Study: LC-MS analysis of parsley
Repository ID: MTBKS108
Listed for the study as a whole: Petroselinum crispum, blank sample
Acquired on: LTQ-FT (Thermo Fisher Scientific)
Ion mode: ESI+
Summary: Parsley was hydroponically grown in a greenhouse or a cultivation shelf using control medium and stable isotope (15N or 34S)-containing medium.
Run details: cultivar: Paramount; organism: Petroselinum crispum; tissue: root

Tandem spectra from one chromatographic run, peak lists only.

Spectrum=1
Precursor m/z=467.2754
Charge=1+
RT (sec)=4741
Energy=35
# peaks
(435.312,100%)
(403.315,94%)
(436.292,55%)
(404.342,52%)
(386.276,9%)
(450.418,6%)
(387.396,5%)
(417.344,5%)
(418.331,4%)
(338.335,3%)
(422.377,2%)
(308.245,2%)
(339.351,2%)
(289.239,2%)
$$$$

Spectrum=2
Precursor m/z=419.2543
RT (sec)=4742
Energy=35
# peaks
(401.306,100%)
(402.376,42%)
(273.206,39%)
(383.311,19%)
(384.369,19%)
(290.157,16%)
(374.273,14%)
(225.143,11%)
(373.336,11%)
(272.298,10%)
(391.362,8%)
(221.054,7%)
(308.259,7%)
(249.039,7%)
$$$$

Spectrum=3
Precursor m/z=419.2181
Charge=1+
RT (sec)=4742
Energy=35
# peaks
(401.299,100%)
(402.289,84%)
(273.127,43%)
(384.345,26%)
(374.307,24%)
(290.222,22%)
(225.138,17%)
(383.340,17%)
(403.370,16%)
(274.237,15%)
(373.289,15%)
(375.398,13%)
(272.293,11%)
(291.294,10%)
$$$$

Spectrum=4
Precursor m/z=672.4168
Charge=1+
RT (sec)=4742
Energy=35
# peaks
(663.293,100%)
(653.598,87%)
(637.095,71%)
(616.054,54%)
(502.305,42%)
(654.667,42%)
(636.243,41%)
(646.875,40%)
(587.459,35%)
(640.575,28%)
(598.897,27%)
(536.280,21%)
(530.124,20%)
(441.295,20%)
$$$$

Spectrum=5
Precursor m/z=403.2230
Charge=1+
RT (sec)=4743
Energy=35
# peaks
(386.254,100%)
(385.245,63%)
(375.272,60%)
(251.119,30%)
(274.287,13%)
(368.252,13%)
(347.380,12%)
(357.248,10%)
(358.344,8%)
(340.351,7%)
(262.186,6%)
(291.134,6%)
(233.147,5%)
(279.111,5%)
$$$$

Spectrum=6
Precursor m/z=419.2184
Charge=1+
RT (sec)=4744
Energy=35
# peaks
(401.184,100%)
(402.309,45%)
(273.206,37%)
(383.311,18%)
(290.074,17%)
(374.338,17%)
(373.261,15%)
(384.358,15%)
(225.127,12%)
(239.161,8%)
(391.418,8%)
(249.008,7%)
(272.226,7%)
(221.113,7%)
$$$$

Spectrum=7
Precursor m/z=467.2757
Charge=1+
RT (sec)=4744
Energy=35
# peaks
(435.322,100%)
(403.311,100%)
(436.378,72%)
(404.315,64%)
(386.245,13%)
(450.347,10%)
(387.277,5%)
(418.330,5%)
(391.389,3%)
(338.387,2%)
(422.198,2%)
(289.169,2%)
(251.167,2%)
(283.130,2%)
$$$$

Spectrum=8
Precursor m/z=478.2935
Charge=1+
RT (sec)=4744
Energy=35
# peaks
(460.293,100%)
(337.355,99%)
(450.279,7%)
(346.377,4%)
(413.486,4%)
(416.955,3%)
(470.172,2%)
(395.711,2%)
(469.425,2%)
(300.229,2%)
(344.309,2%)
(283.289,2%)
(431.921,1%)
(456.198,1%)
$$$$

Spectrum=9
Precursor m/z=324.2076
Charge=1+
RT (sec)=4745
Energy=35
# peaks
(268.135,100%)
(212.119,3%)
(306.288,2%)
$$$$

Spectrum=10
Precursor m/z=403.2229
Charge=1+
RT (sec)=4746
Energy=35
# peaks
(386.282,100%)
(385.259,65%)
(375.357,61%)
(251.125,33%)
(274.181,13%)
(347.354,11%)
(357.283,11%)
(368.266,10%)
(340.382,7%)
(262.098,6%)
(291.168,5%)
(358.321,5%)
(233.118,4%)
(279.125,4%)
$$$$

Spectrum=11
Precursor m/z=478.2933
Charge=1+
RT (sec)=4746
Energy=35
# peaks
(460.239,100%)
(337.382,94%)
(417.272,5%)
(450.354,5%)
(263.235,4%)
(413.302,4%)
(405.382,3%)
(346.243,2%)
(319.336,2%)
(431.354,1%)
(362.035,1%)
(442.329,1%)
$$$$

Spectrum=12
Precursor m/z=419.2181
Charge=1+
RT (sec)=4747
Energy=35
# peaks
(401.203,100%)
(402.358,33%)
(273.117,29%)
(384.250,17%)
(290.132,17%)
(383.259,15%)
(374.288,11%)
(373.276,10%)
(225.173,10%)
(239.175,8%)
(391.402,6%)
(190.103,6%)
(267.183,5%)
(272.176,5%)
$$$$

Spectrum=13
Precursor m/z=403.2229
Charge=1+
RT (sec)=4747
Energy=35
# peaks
(386.274,100%)
(387.324,67%)
(385.289,38%)
(375.249,35%)
(208.049,34%)
(376.296,32%)
(251.136,26%)
(358.337,11%)
(341.344,11%)
(368.245,11%)
(274.316,10%)
(252.151,10%)
(369.293,10%)
(275.311,8%)
$$$$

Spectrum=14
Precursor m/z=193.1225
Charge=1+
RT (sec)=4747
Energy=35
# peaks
(146.996,100%)
(174.994,42%)
(137.008,20%)
(104.992,10%)
(165.123,7%)
(122.973,5%)
(149.011,4%)
(90.970,3%)
(121.035,2%)
(92.958,2%)
(80.987,2%)
(110.866,2%)
(106.987,2%)
(118.989,1%)
$$$$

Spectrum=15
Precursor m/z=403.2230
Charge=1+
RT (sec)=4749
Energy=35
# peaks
(386.263,100%)
(385.222,66%)
(375.283,56%)
(251.155,35%)
(368.266,12%)
(274.242,12%)
(357.220,11%)
(347.363,10%)
(358.328,8%)
(291.114,8%)
(262.158,6%)
(340.327,5%)
(233.101,3%)
(205.089,3%)
$$$$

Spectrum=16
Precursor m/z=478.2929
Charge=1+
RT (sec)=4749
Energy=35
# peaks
(460.232,100%)
(337.318,72%)
(461.242,54%)
(338.329,31%)
(417.125,4%)
(263.323,4%)
(418.172,3%)
(264.233,2%)
(245.281,1%)
(450.296,1%)
(307.935,1%)
$$$$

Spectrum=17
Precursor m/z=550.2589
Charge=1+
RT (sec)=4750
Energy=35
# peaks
(403.281,100%)
(421.249,10%)
(532.315,8%)
(475.122,5%)
(372.281,5%)
(531.357,4%)
(540.611,4%)
(475.785,3%)
(178.983,2%)
(308.102,2%)
(504.427,2%)
(541.476,1%)
(518.434,1%)
$$$$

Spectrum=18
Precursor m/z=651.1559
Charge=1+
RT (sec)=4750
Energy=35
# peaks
(271.136,100%)
(519.230,75%)
(433.206,8%)
(633.469,6%)
(632.850,5%)
(565.132,5%)
(475.093,5%)
(618.692,3%)
(619.456,3%)
(409.351,2%)
(481.441,2%)
(591.020,1%)
(634.695,1%)
(605.306,1%)
$$$$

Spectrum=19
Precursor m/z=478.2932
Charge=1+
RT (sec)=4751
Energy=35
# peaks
(460.244,100%)
(337.311,77%)
(461.348,37%)
(338.397,28%)
(417.108,5%)
(263.202,3%)
(413.755,2%)
(245.256,2%)
(418.227,2%)
(264.298,1%)
(306.293,1%)
(469.748,1%)
$$$$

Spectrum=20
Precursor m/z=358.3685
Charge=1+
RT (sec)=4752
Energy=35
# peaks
(340.386,100%)
(106.011,3%)
(341.385,2%)
(102.042,1%)
$$$$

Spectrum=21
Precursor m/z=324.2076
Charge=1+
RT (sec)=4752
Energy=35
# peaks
(268.130,100%)
(212.164,3%)
(306.214,2%)
$$$$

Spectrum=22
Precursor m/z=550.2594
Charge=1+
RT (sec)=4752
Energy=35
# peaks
(403.311,100%)
(421.079,12%)
(475.346,9%)
(540.557,8%)
(532.310,7%)
(531.374,5%)
(372.338,3%)
(479.386,2%)
(308.315,1%)
(373.407,1%)
$$$$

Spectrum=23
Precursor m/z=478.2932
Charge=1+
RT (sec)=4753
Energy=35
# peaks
(461.254,100%)
(338.364,66%)
(462.349,60%)
(337.349,15%)
(452.252,2%)
(302.238,2%)
(198.218,2%)
(417.356,2%)
(418.324,1%)
(419.467,1%)
(284.124,1%)
(435.888,1%)
(320.230,1%)
$$$$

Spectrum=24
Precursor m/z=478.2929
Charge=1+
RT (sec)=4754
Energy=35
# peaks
(460.263,100%)
(337.352,71%)
(461.250,14%)
(417.147,5%)
(263.196,3%)
$$$$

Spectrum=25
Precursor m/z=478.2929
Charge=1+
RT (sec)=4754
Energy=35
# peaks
(461.268,100%)
(462.276,85%)
(338.390,69%)
(339.330,45%)
(418.293,5%)
(419.240,3%)
(471.536,3%)
(442.756,2%)
(437.087,2%)
(463.051,2%)
(307.382,2%)
(452.353,2%)
(264.313,1%)
(415.020,1%)
$$$$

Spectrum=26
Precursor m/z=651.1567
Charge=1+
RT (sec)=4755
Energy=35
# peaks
(271.114,100%)
(519.164,79%)
(633.484,8%)
(433.086,7%)
(619.505,6%)
(565.186,3%)
(632.503,3%)
(403.109,3%)
(474.848,2%)
(563.490,2%)
(472.195,2%)
(501.254,1%)
(228.960,1%)
(535.922,1%)
$$$$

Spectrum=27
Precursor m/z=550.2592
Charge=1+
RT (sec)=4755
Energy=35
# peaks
(403.267,100%)
(421.198,12%)
(475.325,9%)
(532.314,8%)
(540.653,4%)
(531.302,3%)
(179.136,2%)
(372.431,2%)
(503.328,1%)
(485.970,1%)
(384.230,1%)
(505.334,1%)
$$$$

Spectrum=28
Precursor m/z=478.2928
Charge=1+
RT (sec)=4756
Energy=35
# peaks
(461.258,100%)
(338.345,62%)
(462.270,26%)
(337.354,12%)
(418.277,3%)
(264.285,2%)
(436.163,1%)
(307.375,1%)
(417.398,1%)
$$$$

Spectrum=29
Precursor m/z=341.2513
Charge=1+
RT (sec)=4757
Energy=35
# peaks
(323.265,100%)
(247.252,6%)
(135.067,4%)
(121.014,3%)
(305.316,3%)
(147.038,2%)
(161.114,2%)
(106.989,2%)
(217.122,2%)
(299.350,2%)
(149.088,2%)
(203.193,2%)
(231.149,2%)
(187.048,1%)
$$$$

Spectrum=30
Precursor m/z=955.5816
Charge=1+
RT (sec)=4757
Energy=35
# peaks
(478.302,100%)
(826.591,29%)
(706.356,21%)
(825.692,21%)
(910.491,20%)
(848.338,15%)
(460.457,15%)
(937.590,15%)
(834.203,14%)
(879.464,14%)
(927.257,13%)
(917.768,13%)
(741.586,13%)
(679.317,12%)
$$$$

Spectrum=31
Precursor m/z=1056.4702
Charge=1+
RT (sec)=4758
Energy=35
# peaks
(1038.617,100%)
(764.388,45%)
(1038.008,26%)
(746.484,26%)
(617.394,24%)
(909.424,21%)
(891.423,18%)
(1020.533,17%)
(599.404,17%)
(635.186,16%)
(927.345,15%)
(976.669,10%)
(873.497,9%)
(981.540,5%)
$$$$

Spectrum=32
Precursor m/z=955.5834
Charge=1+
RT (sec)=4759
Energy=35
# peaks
(478.364,100%)
(937.338,32%)
(761.677,19%)
(565.318,16%)
(867.189,14%)
(404.273,13%)
(876.427,13%)
(894.814,13%)
(898.303,12%)
(787.326,11%)
(524.271,11%)
(804.511,11%)
(825.566,11%)
(803.243,10%)
$$$$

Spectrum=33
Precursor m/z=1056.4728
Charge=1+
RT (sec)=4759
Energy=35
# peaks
(1038.517,100%)
(764.354,33%)
(909.473,25%)
(746.574,16%)
(617.369,15%)
(927.330,12%)
(1020.368,12%)
(599.409,11%)
(891.499,8%)
(343.076,8%)
(635.336,8%)
(994.594,8%)
(401.267,7%)
(404.304,6%)
$$$$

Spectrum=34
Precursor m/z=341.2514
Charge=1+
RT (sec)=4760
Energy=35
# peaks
(323.263,100%)
(134.974,4%)
(121.006,3%)
(149.114,3%)
(305.121,3%)
(161.096,3%)
(299.277,3%)
(146.994,2%)
(217.180,2%)
(231.158,2%)
(109.038,2%)
(163.086,2%)
(175.046,1%)
(187.085,1%)
$$$$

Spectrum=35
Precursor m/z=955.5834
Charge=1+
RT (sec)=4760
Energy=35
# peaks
(478.354,100%)
(479.570,6%)
(461.393,6%)
(738.268,5%)
(808.737,5%)
(827.173,4%)
(514.468,4%)
(460.470,3%)
(574.262,3%)
(937.336,3%)
(862.245,2%)
(791.560,2%)
(416.398,2%)
(924.054,2%)
$$$$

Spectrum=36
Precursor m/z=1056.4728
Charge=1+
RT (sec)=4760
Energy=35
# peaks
(1039.475,100%)
(1038.436,89%)
(764.324,39%)
(617.347,29%)
(746.409,26%)
(765.337,25%)
(910.450,21%)
(1021.475,21%)
(909.414,21%)
(1020.431,17%)
(891.365,16%)
(927.346,13%)
(747.476,13%)
(600.415,12%)
$$$$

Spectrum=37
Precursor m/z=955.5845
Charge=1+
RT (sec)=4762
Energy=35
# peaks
(478.332,100%)
(937.714,16%)
(337.227,12%)
(892.922,11%)
(792.748,10%)
(826.447,10%)
(853.338,9%)
(800.422,8%)
(932.761,8%)
(937.025,8%)
(744.709,8%)
(577.694,7%)
(794.010,7%)
(895.595,7%)
$$$$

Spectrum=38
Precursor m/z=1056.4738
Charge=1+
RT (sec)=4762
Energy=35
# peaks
(1038.513,100%)
(764.422,25%)
(909.525,23%)
(746.467,19%)
(617.365,17%)
(891.474,14%)
(927.296,14%)
(1020.610,14%)
(599.324,12%)
(343.144,8%)
(873.421,8%)
(994.671,7%)
(404.320,7%)
(635.107,4%)
$$$$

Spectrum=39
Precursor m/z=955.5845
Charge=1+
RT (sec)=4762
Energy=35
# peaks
(478.324,100%)
(827.530,21%)
(337.378,20%)
(479.446,20%)
(460.276,16%)
(754.587,10%)
(702.651,10%)
(792.252,10%)
(785.510,9%)
(841.481,8%)
(928.006,6%)
(348.348,6%)
(937.393,6%)
(938.771,5%)
$$$$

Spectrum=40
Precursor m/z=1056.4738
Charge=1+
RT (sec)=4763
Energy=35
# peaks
(1038.423,100%)
(1039.490,97%)
(764.255,52%)
(910.376,31%)
(746.381,27%)
(617.359,22%)
(1021.568,18%)
(909.303,18%)
(765.278,16%)
(599.363,16%)
(927.255,16%)
(1020.555,15%)
(635.326,13%)
(747.434,13%)
$$$$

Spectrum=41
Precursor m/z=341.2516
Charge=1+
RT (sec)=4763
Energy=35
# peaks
(323.332,100%)
(135.025,4%)
(121.078,4%)
(147.006,2%)
(305.305,2%)
(245.189,2%)
(149.142,2%)
(217.187,2%)
(109.033,2%)
(161.020,2%)
(172.955,2%)
(341.252,2%)
(187.030,1%)
(203.071,1%)
$$$$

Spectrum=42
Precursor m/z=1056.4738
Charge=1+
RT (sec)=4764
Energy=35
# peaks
(1038.449,100%)
(1039.576,72%)
(764.289,31%)
(617.320,20%)
(746.380,20%)
(909.510,19%)
(927.230,17%)
(1020.435,14%)
(765.393,14%)
(599.435,13%)
(910.486,12%)
(747.427,11%)
(891.421,9%)
(635.316,9%)
$$$$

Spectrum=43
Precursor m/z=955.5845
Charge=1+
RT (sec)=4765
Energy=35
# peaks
(478.263,100%)
(479.348,21%)
(938.697,17%)
(881.646,11%)
(937.261,10%)
(631.512,9%)
(680.118,7%)
(715.667,7%)
(827.751,6%)
(894.389,6%)
(912.047,6%)
(742.504,5%)
$$$$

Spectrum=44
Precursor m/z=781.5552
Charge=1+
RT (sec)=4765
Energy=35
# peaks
(763.410,100%)
(762.492,24%)
(732.537,19%)
(706.014,18%)
(668.194,18%)
(700.592,17%)
(513.601,15%)
(349.861,15%)
(521.446,15%)
(404.478,13%)
(632.249,13%)
(609.517,13%)
(646.523,12%)
(472.449,12%)
$$$$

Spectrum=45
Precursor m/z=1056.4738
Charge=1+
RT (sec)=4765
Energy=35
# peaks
(1040.442,100%)
(1039.474,91%)
(764.379,22%)
(910.563,22%)
(928.412,17%)
(766.506,16%)
(747.481,16%)
(618.411,15%)
(765.426,15%)
(1021.581,14%)
(892.363,14%)
(619.395,11%)
(911.440,11%)
(600.216,10%)
$$$$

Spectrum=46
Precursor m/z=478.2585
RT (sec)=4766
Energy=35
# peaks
(460.272,100%)
(337.345,77%)
(417.161,5%)
(245.309,1%)
$$$$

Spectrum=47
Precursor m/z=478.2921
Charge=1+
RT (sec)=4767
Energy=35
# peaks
(460.229,100%)
(337.357,75%)
(417.174,4%)
(263.330,4%)
(245.311,2%)
$$$$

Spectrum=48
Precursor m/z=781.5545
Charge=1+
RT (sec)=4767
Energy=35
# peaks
(763.251,100%)
(634.265,43%)
(732.162,33%)
(684.639,23%)
(719.803,19%)
(683.550,16%)
(597.573,16%)
(307.283,15%)
(365.385,12%)
(758.315,11%)
(526.902,11%)
(472.263,10%)
(691.654,10%)
(232.894,10%)
$$$$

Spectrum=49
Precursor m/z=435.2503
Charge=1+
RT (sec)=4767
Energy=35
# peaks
(403.284,100%)
(417.158,17%)
(386.309,11%)
(306.325,7%)
(399.229,6%)
(390.172,5%)
(239.047,3%)
(418.194,3%)
(358.296,3%)
(267.092,2%)
(400.249,2%)
(261.256,2%)
(156.007,2%)
(316.330,2%)
$$$$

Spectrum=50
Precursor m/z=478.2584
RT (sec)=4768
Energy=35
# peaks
(460.244,100%)
(337.349,74%)
(417.149,4%)
(263.300,4%)
(245.291,2%)
$$$$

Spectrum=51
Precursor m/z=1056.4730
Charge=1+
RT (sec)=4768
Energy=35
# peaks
(1040.460,100%)
(1039.477,72%)
(765.423,25%)
(910.486,21%)
(892.686,14%)
(911.571,13%)
(747.436,12%)
(764.330,11%)
(1021.366,10%)
(617.440,10%)
(636.417,9%)
(618.384,9%)
(600.407,9%)
(766.419,8%)
$$$$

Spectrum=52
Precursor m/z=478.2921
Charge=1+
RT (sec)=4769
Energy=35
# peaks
(460.219,100%)
(337.305,75%)
(263.288,5%)
(417.152,5%)
$$$$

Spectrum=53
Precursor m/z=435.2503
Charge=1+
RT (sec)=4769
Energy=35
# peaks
(403.367,100%)
(417.274,16%)
(386.330,8%)
(306.319,6%)
(418.289,3%)
(389.985,3%)
(358.267,3%)
(399.409,3%)
(400.285,3%)
(239.114,3%)
(289.266,3%)
(267.159,2%)
(155.976,2%)
(241.196,2%)
$$$$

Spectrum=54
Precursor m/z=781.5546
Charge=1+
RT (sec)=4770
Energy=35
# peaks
(763.459,100%)
(719.429,56%)
(745.447,47%)
(491.288,34%)
(691.303,34%)
(335.911,31%)
(617.922,28%)
(337.343,28%)
(687.898,28%)
(741.343,28%)
(308.941,28%)
(483.550,28%)
(459.376,28%)
(652.583,26%)
$$$$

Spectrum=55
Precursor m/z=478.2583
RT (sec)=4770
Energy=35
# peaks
(460.223,100%)
(337.337,79%)
(263.308,5%)
(417.142,5%)
(306.323,2%)
(245.292,2%)
(413.822,1%)
$$$$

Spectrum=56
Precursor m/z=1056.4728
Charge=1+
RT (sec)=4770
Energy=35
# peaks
(1039.572,100%)
(1040.542,77%)
(765.359,34%)
(748.367,19%)
(764.409,18%)
(910.376,17%)
(343.216,15%)
(892.587,14%)
(618.317,13%)
(619.393,13%)
(911.390,12%)
(1038.947,11%)
(599.417,10%)
(996.013,10%)
$$$$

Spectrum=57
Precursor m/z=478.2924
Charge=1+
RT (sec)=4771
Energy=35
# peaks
(460.264,100%)
(337.356,74%)
(417.226,5%)
(263.302,5%)
(413.800,1%)
$$$$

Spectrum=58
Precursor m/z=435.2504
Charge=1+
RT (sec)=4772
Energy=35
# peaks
(403.278,100%)
(417.298,13%)
(386.282,9%)
(306.347,4%)
(358.329,3%)
(418.359,2%)
(289.275,2%)
(390.214,2%)
(241.019,2%)
(239.147,2%)
(156.007,2%)
(340.266,1%)
(400.337,1%)
(357.292,1%)
$$$$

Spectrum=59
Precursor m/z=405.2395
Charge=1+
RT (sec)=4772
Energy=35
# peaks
(209.121,100%)
(253.071,32%)
(388.314,18%)
(387.227,10%)
(373.363,10%)
(143.980,8%)
(341.417,7%)
(262.306,6%)
(208.081,4%)
(370.301,3%)
(210.052,3%)
(363.210,3%)
(179.066,3%)
(342.388,3%)
$$$$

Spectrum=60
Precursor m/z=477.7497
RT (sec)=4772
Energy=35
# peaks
(460.371,100%)
(337.329,85%)
(450.389,6%)
(263.126,6%)
(417.171,3%)
(380.666,3%)
(245.205,3%)
(469.874,3%)
(362.338,3%)
(440.869,2%)
(346.319,2%)
(388.228,2%)
(312.855,2%)
(405.231,2%)
$$$$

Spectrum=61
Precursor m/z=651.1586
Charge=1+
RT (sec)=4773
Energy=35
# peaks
(271.106,100%)
(519.226,77%)
(633.647,7%)
(475.155,5%)
(619.445,4%)
(632.482,3%)
(618.584,3%)
(530.689,3%)
(589.279,2%)
(513.380,2%)
(432.846,2%)
(565.299,2%)
(471.418,2%)
(483.082,2%)
$$$$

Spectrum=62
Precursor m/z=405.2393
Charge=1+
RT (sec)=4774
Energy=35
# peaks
(209.121,100%)
(253.136,25%)
(388.359,15%)
(387.296,11%)
(373.437,7%)
(262.221,4%)
(341.270,4%)
(144.004,4%)
(370.395,3%)
(395.740,2%)
(386.327,2%)
(275.188,1%)
(363.289,1%)
(276.196,1%)
$$$$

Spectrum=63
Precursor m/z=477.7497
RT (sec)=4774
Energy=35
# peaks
(460.323,100%)
(337.381,93%)
(440.763,9%)
(263.095,7%)
(413.778,7%)
(380.386,6%)
(417.028,5%)
(450.330,4%)
(346.347,3%)
(362.321,3%)
(405.172,3%)
(314.385,2%)
(394.844,2%)
(307.372,2%)
$$$$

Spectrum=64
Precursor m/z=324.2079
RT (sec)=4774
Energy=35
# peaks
(268.096,100%)
(212.174,3%)
(306.154,1%)
$$$$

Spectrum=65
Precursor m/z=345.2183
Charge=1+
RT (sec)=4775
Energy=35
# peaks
(328.273,100%)
(327.243,63%)
(300.258,56%)
(326.292,54%)
(286.256,53%)
(299.260,48%)
(317.331,15%)
(258.258,14%)
(309.284,12%)
(302.330,9%)
(216.218,7%)
(301.227,7%)
(303.358,7%)
(282.285,7%)
$$$$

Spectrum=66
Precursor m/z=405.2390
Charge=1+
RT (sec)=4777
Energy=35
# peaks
(209.057,100%)
(253.123,26%)
(388.338,15%)
(387.447,8%)
(373.334,7%)
(143.966,5%)
(341.399,4%)
(262.301,3%)
(271.119,2%)
(290.185,2%)
(210.051,2%)
(359.098,1%)
(149.097,1%)
(377.327,1%)
$$$$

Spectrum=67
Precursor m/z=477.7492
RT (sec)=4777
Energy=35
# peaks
(460.253,100%)
(337.384,96%)
(405.056,15%)
(450.342,14%)
(300.327,8%)
(440.957,8%)
(469.535,6%)
(306.286,3%)
(144.951,3%)
(432.272,3%)
(460.874,2%)
(382.471,2%)
(376.034,2%)
(328.298,2%)
$$$$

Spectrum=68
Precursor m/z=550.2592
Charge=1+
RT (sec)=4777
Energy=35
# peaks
(403.269,100%)
(475.351,9%)
(421.233,9%)
(531.853,8%)
(532.527,6%)
(368.196,4%)
(372.380,2%)
(541.151,2%)
(308.115,2%)
(447.318,2%)
(461.351,1%)
(474.338,1%)
(178.977,1%)
(433.862,1%)
$$$$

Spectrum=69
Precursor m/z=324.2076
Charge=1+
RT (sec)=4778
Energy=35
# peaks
(268.163,100%)
(212.100,3%)
(305.360,2%)
(306.253,1%)
$$$$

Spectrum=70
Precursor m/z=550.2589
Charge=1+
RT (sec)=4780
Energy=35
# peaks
(403.260,100%)
(475.232,14%)
(421.236,11%)
(532.411,10%)
(368.103,5%)
(531.519,4%)
(540.728,3%)
(179.025,3%)
(447.390,3%)
(457.414,2%)
(503.541,2%)
(485.378,2%)
(488.915,2%)
(533.367,1%)
$$$$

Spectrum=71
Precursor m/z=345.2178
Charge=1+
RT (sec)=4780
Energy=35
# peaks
(328.296,100%)
(326.238,80%)
(327.239,65%)
(286.261,56%)
(299.254,51%)
(300.228,45%)
(309.250,25%)
(317.338,12%)
(303.315,11%)
(310.271,11%)
(258.199,10%)
(302.299,10%)
(282.220,6%)
(268.184,5%)
$$$$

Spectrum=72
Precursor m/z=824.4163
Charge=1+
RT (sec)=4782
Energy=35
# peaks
(806.394,100%)
(677.448,25%)
(273.891,7%)
(788.514,4%)
(695.122,4%)
(703.300,3%)
(731.562,3%)
(531.314,2%)
(659.542,2%)
(556.687,2%)
(815.958,2%)
(728.617,2%)
(644.587,2%)
(434.117,2%)
$$$$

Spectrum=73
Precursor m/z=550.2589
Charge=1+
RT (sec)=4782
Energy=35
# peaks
(403.256,100%)
(532.383,14%)
(475.335,13%)
(421.160,12%)
(368.192,8%)
(531.617,4%)
(457.237,3%)
(384.094,3%)
(308.216,3%)
(540.910,2%)
(372.404,2%)
(447.216,2%)
(403.870,2%)
(517.631,1%)
$$$$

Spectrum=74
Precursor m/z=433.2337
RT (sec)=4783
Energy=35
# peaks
(271.136,100%)
(405.153,74%)
(179.061,72%)
(415.287,59%)
(416.292,53%)
(255.066,51%)
(401.010,36%)
(209.232,28%)
(210.115,27%)
(281.164,23%)
(237.264,22%)
(227.165,20%)
(373.179,16%)
(239.142,13%)
$$$$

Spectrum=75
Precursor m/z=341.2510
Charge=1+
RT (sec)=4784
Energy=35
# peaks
(323.312,100%)
(135.025,4%)
(305.299,3%)
(121.052,3%)
(160.968,3%)
(149.144,2%)
(299.298,2%)
(146.971,2%)
(175.081,2%)
(107.016,2%)
(217.184,1%)
(109.027,1%)
(189.051,1%)
(231.178,1%)
$$$$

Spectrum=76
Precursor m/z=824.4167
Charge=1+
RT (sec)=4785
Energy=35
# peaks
(806.397,100%)
(677.341,22%)
(749.361,5%)
(274.144,5%)
(788.464,4%)
(703.463,3%)
(778.393,2%)
(744.643,2%)
(731.026,2%)
(641.443,2%)
(700.505,2%)
(743.214,2%)
(807.397,2%)
(674.467,2%)
$$$$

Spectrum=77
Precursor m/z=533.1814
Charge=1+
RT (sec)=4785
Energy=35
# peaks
(515.320,100%)
(486.975,44%)
(394.227,37%)
(446.144,32%)
(490.669,32%)
(517.021,25%)
(472.290,25%)
(322.364,22%)
(387.167,21%)
(496.738,19%)
(420.947,19%)
(502.046,19%)
(181.009,19%)
(296.345,19%)
$$$$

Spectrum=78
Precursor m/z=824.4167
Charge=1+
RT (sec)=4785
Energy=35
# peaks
(806.392,100%)
(807.448,54%)
(677.372,29%)
(793.505,18%)
(678.414,10%)
(788.470,8%)
(647.783,7%)
(695.190,7%)
(630.834,6%)
(531.430,5%)
(731.199,4%)
(738.063,4%)
(789.666,4%)
(603.005,4%)
$$$$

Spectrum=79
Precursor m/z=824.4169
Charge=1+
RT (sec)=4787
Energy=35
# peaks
(806.372,100%)
(677.379,30%)
(731.490,6%)
(788.616,5%)
(703.582,5%)
(659.563,3%)
(805.205,3%)
(749.580,3%)
(809.914,3%)
(712.988,3%)
(574.744,2%)
(444.224,2%)
(481.784,2%)
(800.236,2%)
$$$$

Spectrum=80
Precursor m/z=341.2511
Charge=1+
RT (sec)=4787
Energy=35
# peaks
(323.249,100%)
(247.199,5%)
(135.123,4%)
(120.945,3%)
(149.132,3%)
(146.952,3%)
(299.309,2%)
(160.997,2%)
(231.067,2%)
(173.039,2%)
(305.300,2%)
(189.127,2%)
(109.065,2%)
(186.958,2%)
$$$$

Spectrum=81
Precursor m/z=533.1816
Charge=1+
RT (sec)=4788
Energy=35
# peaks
(515.441,100%)
(516.341,39%)
(361.957,39%)
(459.362,28%)
(505.332,27%)
(510.322,23%)
(420.321,19%)
(489.218,18%)
(449.384,17%)
(490.370,17%)
(349.341,17%)
(409.083,15%)
(448.339,15%)
(500.292,15%)
$$$$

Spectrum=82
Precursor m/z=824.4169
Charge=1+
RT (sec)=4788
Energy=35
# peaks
(807.404,100%)
(806.392,94%)
(793.410,26%)
(677.517,22%)
(788.260,13%)
(789.308,13%)
(731.442,11%)
(695.305,10%)
(647.532,7%)
(678.542,7%)
(531.496,6%)
(584.585,5%)
(732.279,5%)
(550.689,5%)
$$$$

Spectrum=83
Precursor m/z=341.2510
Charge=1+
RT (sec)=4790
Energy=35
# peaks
(323.229,100%)
(247.289,5%)
(135.101,4%)
(121.044,3%)
(305.260,2%)
(299.306,2%)
(160.986,2%)
(217.150,2%)
(175.057,2%)
(109.055,2%)
(149.092,2%)
(146.962,1%)
(231.151,1%)
(245.226,1%)
$$$$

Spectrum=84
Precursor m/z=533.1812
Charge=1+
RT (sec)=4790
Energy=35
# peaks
(515.275,100%)
(444.469,33%)
(327.132,29%)
(412.458,27%)
(487.032,25%)
(360.982,21%)
(458.499,21%)
(379.862,20%)
(511.148,20%)
(198.138,19%)
(343.347,15%)
(470.356,15%)
(450.527,11%)
(307.081,11%)
$$$$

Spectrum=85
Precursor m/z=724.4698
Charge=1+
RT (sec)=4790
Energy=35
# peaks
(498.355,100%)
(706.465,3%)
$$$$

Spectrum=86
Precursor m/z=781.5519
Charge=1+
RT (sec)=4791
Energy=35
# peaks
(603.297,100%)
(750.552,81%)
(571.241,71%)
(763.502,71%)
(622.778,70%)
(649.460,55%)
(762.765,53%)
(521.439,44%)
(646.623,42%)
(612.576,40%)
(721.409,34%)
(652.808,33%)
(430.174,33%)
(716.978,31%)
$$$$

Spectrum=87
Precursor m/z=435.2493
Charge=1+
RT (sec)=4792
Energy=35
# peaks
(403.277,100%)
(417.213,21%)
(386.277,14%)
(306.281,12%)
(390.317,7%)
(405.246,6%)
(358.288,5%)
(289.193,5%)
(156.019,4%)
(418.196,3%)
(267.103,3%)
(262.157,3%)
(399.245,3%)
(239.201,3%)
$$$$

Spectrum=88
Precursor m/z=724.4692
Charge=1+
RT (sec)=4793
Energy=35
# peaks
(498.455,100%)
(706.287,3%)
(253.227,1%)
$$$$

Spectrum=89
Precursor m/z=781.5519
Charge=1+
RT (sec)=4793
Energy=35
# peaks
(501.557,100%)
(762.961,64%)
(651.755,63%)
(747.423,41%)
(638.450,38%)
(761.800,37%)
(755.323,36%)
(717.267,36%)
(577.273,29%)
(285.973,29%)
(410.499,28%)
(471.358,27%)
(652.706,27%)
(721.631,25%)
$$$$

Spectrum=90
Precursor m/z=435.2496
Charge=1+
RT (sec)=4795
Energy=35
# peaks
(403.295,100%)
(417.146,21%)
(386.322,14%)
(306.223,12%)
(390.290,6%)
(405.254,6%)
(289.220,5%)
(274.234,4%)
(399.282,4%)
(358.345,4%)
(156.026,4%)
(239.178,4%)
(224.069,3%)
(418.289,3%)
$$$$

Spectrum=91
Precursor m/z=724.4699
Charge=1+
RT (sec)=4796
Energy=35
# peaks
(498.398,100%)
(706.024,3%)
(277.109,2%)
(253.310,1%)
(707.627,1%)
$$$$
